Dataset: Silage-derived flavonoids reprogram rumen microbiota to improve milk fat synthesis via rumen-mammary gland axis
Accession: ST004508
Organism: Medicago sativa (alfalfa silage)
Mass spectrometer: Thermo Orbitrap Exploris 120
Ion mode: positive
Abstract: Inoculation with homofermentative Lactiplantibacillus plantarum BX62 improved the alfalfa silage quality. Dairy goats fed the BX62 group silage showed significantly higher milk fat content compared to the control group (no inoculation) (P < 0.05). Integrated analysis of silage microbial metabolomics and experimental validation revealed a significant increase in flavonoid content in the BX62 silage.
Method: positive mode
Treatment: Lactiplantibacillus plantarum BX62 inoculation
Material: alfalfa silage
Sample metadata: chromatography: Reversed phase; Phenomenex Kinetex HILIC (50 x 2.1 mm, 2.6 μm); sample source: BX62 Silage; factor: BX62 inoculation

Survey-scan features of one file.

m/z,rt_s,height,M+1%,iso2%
703.366,230,2.2e6,41,-
197.153,230,1.4e6,-,-
839.476,230,1.3e6,45,-
424.284,230,1.3e6,-,-
239.125,230,5.1e6,12,-
179.143,230,2.0e6,-,-
835.445,230,2.0e6,47,-
663.373,230,1.3e6,-,-
213.148,231,6.9e6,13,-
249.185,231,3.8e6,-,-
217.143,231,2.1e6,-,-
199.133,231,2.1e6,-,-
385.293,231,2.1e6,-,-
177.127,231,1.7e6,-,-
288.289,231,1.3e6,-,-
280.154,231,6.6e6,17,-
681.454,231,5.3e6,43,-
314.269,231,4.2e6,18,-
374.290,231,4.2e6,24,-
635.415,231,3.2e6,40,-
103.086,231,3.1e6,-,-
255.195,231,2.7e6,-,-
345.300,231,2.4e6,22,-
347.149,231,2.2e6,-,-
289.141,231,1.7e6,-,-
459.383,231,1.6e6,-,-
381.189,231,1.6e6,-,-
396.201,231,1.5e6,-,-
302.136,231,1.5e6,-,-
370.258,231,1.4e6,-,-
693.418,231,7.1e6,40,9
441.372,231,6.5e6,32,-
683.469,231,4.4e6,44,-
653.426,231,3.9e6,42,-
251.200,231,3.5e6,-,-
369.314,231,3.0e6,-,-
330.263,231,2.3e6,-,-
275.162,231,2.2e6,-,-
155.106,231,1.7e6,-,-
401.157,231,1.5e6,-,-
425.338,231,1.4e6,-,-
479.097,231,1.3e6,-,-
287.221,232,4.3e6,16,14
443.389,232,2.3e6,-,-
279.268,232,2.0e6,-,-
663.444,232,1.8e6,-,-
173.117,232,1.6e6,-,-
319.188,232,1.6e6,-,-
425.377,232,1.3e6,-,-
329.232,232,8.9e6,20,-
269.211,232,5.3e6,16,-
397.256,232,4.7e6,24,-
223.169,232,2.5e6,-,-
193.158,232,1.9e6,-,-
228.195,232,9.2e6,11,-
356.279,232,8.8e6,22,-
444.260,232,8.4e6,24,-
250.177,232,5.4e6,11,-
286.310,232,5.1e6,18,-
217.195,232,4.7e6,16,-
347.315,232,4.5e6,25,-
811.447,232,4.0e6,55,-
462.269,232,2.6e6,21,-
329.305,232,2.4e6,19,-
376.246,232,2.4e6,21,-
305.173,232,2.3e6,-,-
327.193,232,2.2e6,-,-
310.282,232,2.0e6,-,-
375.274,232,1.8e6,-,-
571.087,232,1.6e6,43,-
385.271,232,1.6e6,-,-
825.426,232,1.6e6,40,-
591.342,232,1.4e6,-,-
833.429,232,1.3e6,-,-
378.261,233,9.1e6,21,-
442.316,233,4.1e6,26,-
464.299,233,3.9e6,25,-
361.234,233,3.6e6,21,-
345.167,233,2.3e6,-,-
1045.520,233,1.9e6,58,-
253.180,233,8.0e6,18,-
552.332,233,5.3e6,33,-
518.348,233,3.0e6,-,-
493.388,233,2.1e6,-,-
423.272,233,1.6e6,-,-
239.179,233,1.5e6,-,-
697.522,233,1.3e6,-,-
217.158,233,7.7e6,17,-
314.138,233,3.9e6,18,-
189.164,233,2.5e6,-,-
411.272,233,1.3e6,-,-
310.209,234,3.0e6,-,-
409.199,234,1.6e6,-,-
416.246,234,6.5e6,21,-
277.141,234,5.3e6,18,-
255.159,234,3.3e6,-,-
313.070,234,1.5e6,-,-
328.211,234,1.4e6,-,-
959.520,235,6.8e6,54,19
981.503,235,2.6e6,49,23
304.299,235,2.0e6,25,-
223.133,235,1.8e6,-,-
425.251,235,1.7e6,-,-
230.175,235,1.5e6,-,-
633.398,235,1.4e6,-,-
315.086,235,1.3e6,-,-
207.138,235,3.8e6,12,-
263.125,235,2.1e6,-,-
225.148,235,2.0e6,-,-
376.232,235,1.7e6,-,-
269.174,235,1.7e6,-,-
974.496,235,1.6e6,52,-
325.273,235,3.9e6,22,-
434.384,235,2.9e6,26,-
899.463,235,2.4e6,54,-
381.240,235,1.9e6,-,-
343.284,235,1.7e6,-,-
979.446,235,1.3e6,-,-
273.185,236,8.9e6,19,-
309.279,236,8.3e6,-,-
273.257,236,5.1e6,18,-
383.256,236,2.7e6,-,-
659.412,236,2.6e6,45,-
478.337,236,2.4e6,23,-
457.331,236,2.2e6,-,-
326.232,236,2.1e6,-,-
673.392,236,2.0e6,34,-
503.336,236,2.0e6,-,-
651.409,236,1.4e6,-,-
271.242,236,1.3e6,-,-
85.076,236,8.8e6,-,-
329.172,236,8.7e6,20,-
289.252,236,5.2e6,21,-
347.162,236,3.6e6,21,-
103.086,236,3.3e6,-,-
431.265,236,2.1e6,-,-
271.169,236,1.5e6,-,-
327.289,236,3.4e6,26,-
930.467,236,1.6e6,42,-
935.422,236,1.4e6,48,-
285.075,237,8.2e6,14,-
434.300,237,3.0e6,28,-
661.428,237,2.4e6,38,-
1099.531,237,1.6e6,66,-
324.216,237,1.6e6,-,-
333.263,237,3.6e6,19,-
318.205,237,1.5e6,-,-
837.459,237,1.5e6,45,-
272.294,237,1.3e6,-,-
936.494,237,1.3e6,-,-
660.576,237,8.3e6,40,-
304.284,237,7.6e6,18,-
658.561,237,4.6e6,39,-
286.274,237,4.1e6,18,-
448.326,237,1.9e6,27,-
691.402,237,1.7e6,-,-
418.317,237,1.5e6,-,-
775.387,237,1.3e6,45,-
355.246,238,8.7e6,21,-
644.509,238,4.9e6,38,-
979.489,238,1.7e6,45,-
757.593,238,1.7e6,46,-
261.145,238,1.5e6,-,-
658.488,238,1.4e6,-,-
559.362,238,1.4e6,-,-
646.525,238,9.1e6,46,-
255.065,238,2.5e6,-,-
239.164,238,2.0e6,-,-
283.097,238,1.5e6,-,-
257.174,239,8.9e6,15,-
691.535,239,5.6e6,45,-
398.241,239,4.3e6,23,-
85.076,239,4.2e6,-,-
648.540,239,4.1e6,42,-
330.264,239,3.5e6,22,-
203.179,239,2.7e6,-,-
295.130,239,2.6e6,-,-
271.190,239,2.0e6,-,-
268.263,239,1.7e6,-,-
958.508,239,1.6e6,-,-
674.554,239,1.6e6,-,-
261.184,239,1.6e6,-,-
517.386,239,1.4e6,-,-
638.535,239,1.3e6,-,-
686.519,239,7.3e6,53,-
428.265,239,4.7e6,24,-
376.259,239,4.6e6,23,-
813.462,239,4.4e6,41,16
349.178,239,3.7e6,-,-
640.478,239,3.6e6,40,-
656.545,239,3.6e6,36,-
388.269,239,3.5e6,30,-
642.493,239,3.5e6,43,-
662.591,239,3.5e6,46,-
187.133,239,3.5e6,-,-
393.285,239,3.4e6,27,-
109.101,239,3.2e6,-,-
351.156,239,2.6e6,22,-
229.143,239,2.1e6,-,-
835.444,239,1.8e6,57,-
409.198,239,1.8e6,-,-
321.167,239,1.7e6,-,-
313.201,239,1.6e6,-,-
364.255,239,1.6e6,-,-
810.681,239,1.5e6,-,-
274.200,239,1.5e6,-,-
700.535,239,1.4e6,46,-
295.190,239,6.5e6,22,-
307.227,239,6.4e6,19,-
687.371,239,4.8e6,44,-
647.379,239,3.2e6,38,-
381.204,239,3.0e6,-,-
338.267,239,2.5e6,-,-
471.347,239,2.3e6,37,-
169.122,239,1.9e6,-,-
826.676,239,1.6e6,74,-
656.509,239,1.4e6,-,-
351.194,240,4.5e6,-,-
922.697,240,4.4e6,66,19
688.534,240,4.1e6,51,30
672.539,240,3.6e6,55,-
427.353,240,3.4e6,-,-
665.389,240,2.8e6,35,-
325.162,240,1.2e6,-,-
257.189,240,9.2e6,21,-
622.467,240,8.8e6,43,-
329.172,240,8.1e6,21,-
624.447,240,7.8e6,36,-
360.274,240,7.1e6,19,-
457.367,240,6.3e6,35,-
533.381,240,2.6e6,31,-
475.378,240,2.2e6,-,-
345.145,240,1.7e6,-,-
682.415,240,1.7e6,-,-
193.158,240,1.2e6,-,-
671.558,240,1.5e6,-,-
287.128,240,1.4e6,-,-
439.357,241,4.5e6,32,-
347.162,241,3.3e6,19,-
253.141,241,2.8e6,-,-
811.447,241,2.7e6,58,-
660.538,241,2.5e6,35,-
639.386,241,2.2e6,30,-
259.205,241,1.8e6,-,-
411.234,241,1.6e6,-,-
421.346,241,1.2e6,-,-
342.227,242,2.5e6,-,-
284.295,242,1.9e6,-,-
380.277,242,2.6e6,34,-
221.190,242,1.3e6,-,-
231.159,242,1.2e6,-,-
358.295,242,5.1e6,22,-
448.291,242,4.4e6,27,-
183.138,242,2.9e6,-,-
323.184,242,2.3e6,-,-
345.263,242,2.1e6,-,-
209.153,242,2.0e6,-,-
361.198,242,1.8e6,-,-
191.143,242,1.6e6,-,-
319.187,243,2.5e6,-,-
424.305,243,2.3e6,26,-
413.337,243,2.2e6,-,-
345.239,243,2.0e6,-,-
670.524,243,1.6e6,49,-
630.526,243,3.3e6,34,-
321.204,243,3.2e6,-,-
490.332,244,4.5e6,37,-
673.392,244,3.0e6,40,-
353.209,244,2.5e6,-,-
633.398,244,2.4e6,43,-
651.409,244,2.0e6,45,-
283.060,244,4.6e6,16,-
333.263,244,2.5e6,-,-
261.221,244,2.4e6,21,-
615.387,244,1.6e6,32,-
327.253,244,1.4e6,-,-
369.262,244,1.4e6,-,-
362.231,244,1.8e6,-,-
265.141,244,1.8e6,-,-
339.216,244,1.3e6,-,-
629.261,244,1.3e6,-,-
993.465,245,2.7e6,48,20
103.086,245,2.6e6,-,-
645.363,245,1.6e6,47,-
663.373,245,1.3e6,46,-
83.060,245,1.2e6,-,-
971.484,245,5.6e6,56,22
1045.520,245,1.4e6,57,-
364.225,246,3.8e6,-,-
603.425,246,2.9e6,41,-
369.180,246,2.9e6,24,37
469.331,246,2.2e6,-,-
409.293,246,1.8e6,-,-
367.246,246,7.7e6,22,-
314.342,246,3.2e6,22,-
309.242,246,2.8e6,-,-
451.284,246,2.5e6,28,-
363.214,246,2.2e6,-,-
470.340,246,2.1e6,-,-
400.342,246,1.9e6,-,-
411.308,246,1.6e6,36,-
436.317,246,5.6e6,26,-
282.279,246,5.1e6,18,-
369.203,246,2.9e6,19,-
671.376,246,1.6e6,-,-
348.274,247,4.3e6,20,-
380.276,247,2.8e6,23,-
362.290,247,2.6e6,23,-
851.439,247,1.5e6,-,-
227.164,247,1.5e6,-,-
498.283,247,1.3e6,-,-
391.209,247,1.3e6,-,-
594.400,247,1.3e6,-,-
471.347,247,5.7e6,28,-
656.545,247,2.3e6,42,-
677.423,248,8.4e6,41,10
672.468,248,4.3e6,49,-
674.556,248,3.6e6,47,-
249.109,248,3.5e6,-,-
336.252,248,2.5e6,26,-
253.141,248,2.0e6,-,-
599.356,248,1.6e6,37,-
358.235,248,1.3e6,-,-
501.357,248,1.3e6,-,-
619.420,248,7.3e6,35,-
241.180,248,6.4e6,15,-
847.407,248,5.3e6,47,19
285.242,248,3.9e6,19,-
325.236,248,3.8e6,18,-
191.143,248,3.8e6,15,-
425.378,248,3.1e6,35,-
312.290,248,2.1e6,-,-
233.153,248,1.8e6,-,-
443.389,248,1.8e6,32,-
303.253,248,1.7e6,-,-
714.493,248,5.7e6,48,14
672.540,248,3.5e6,51,-
793.449,248,3.3e6,51,21
289.179,248,3.0e6,23,-
213.148,248,2.4e6,-,-
476.264,248,2.2e6,-,-
267.195,248,2.0e6,-,-
329.172,248,1.8e6,-,-
1059.500,248,1.6e6,62,-
201.148,248,1.4e6,-,-
320.258,249,7.7e6,24,-
458.254,249,7.3e6,28,-
395.219,249,6.6e6,21,7
460.270,249,4.8e6,31,-
517.291,249,4.3e6,19,-
400.305,249,4.2e6,22,-
516.295,249,3.6e6,-,-
76.039,249,3.4e6,-,-
253.216,249,2.0e6,-,-
472.269,249,1.9e6,-,-
289.216,249,1.8e6,-,-
330.300,249,1.7e6,-,-
499.282,249,1.7e6,-,-
281.138,249,1.6e6,-,-
525.358,249,1.3e6,-,-
517.386,249,8.8e6,29,-
441.372,249,7.5e6,36,-
747.407,249,5.7e6,49,-
530.275,249,1.4e6,51,-
518.274,249,1.4e6,-,-
263.237,249,1.3e6,-,-
319.188,250,5.5e6,20,-
279.195,250,3.5e6,20,-
281.247,250,1.8e6,-,-
354.336,250,1.3e6,-,-
317.268,250,1.2e6,-,-
281.211,250,5.9e6,21,-
297.206,250,3.0e6,25,-
305.211,250,7.0e6,20,-
345.204,250,3.9e6,18,-
331.248,250,3.8e6,-,-
335.257,251,3.6e6,23,-
610.504,251,2.2e6,-,-
440.300,251,1.7e6,-,-
673.391,251,1.5e6,51,-
345.263,251,1.2e6,-,-
432.296,251,8.7e6,27,-
237.185,251,7.9e6,18,56
217.158,251,5.3e6,18,-
221.153,251,4.3e6,19,-
172.169,251,4.0e6,-,-
219.174,251,3.5e6,18,-
199.148,251,2.9e6,-,-
360.251,251,2.9e6,30,-
310.237,251,2.4e6,26,-
265.216,251,2.3e6,-,-
442.316,251,2.2e6,39,-
189.164,251,2.1e6,-,-
201.164,251,2.1e6,-,-
207.174,251,1.9e6,-,-
299.055,251,1.9e6,-,-
203.143,251,1.7e6,-,-
603.425,251,1.6e6,-,-
355.284,251,1.4e6,-,-
359.279,252,9.1e6,17,-
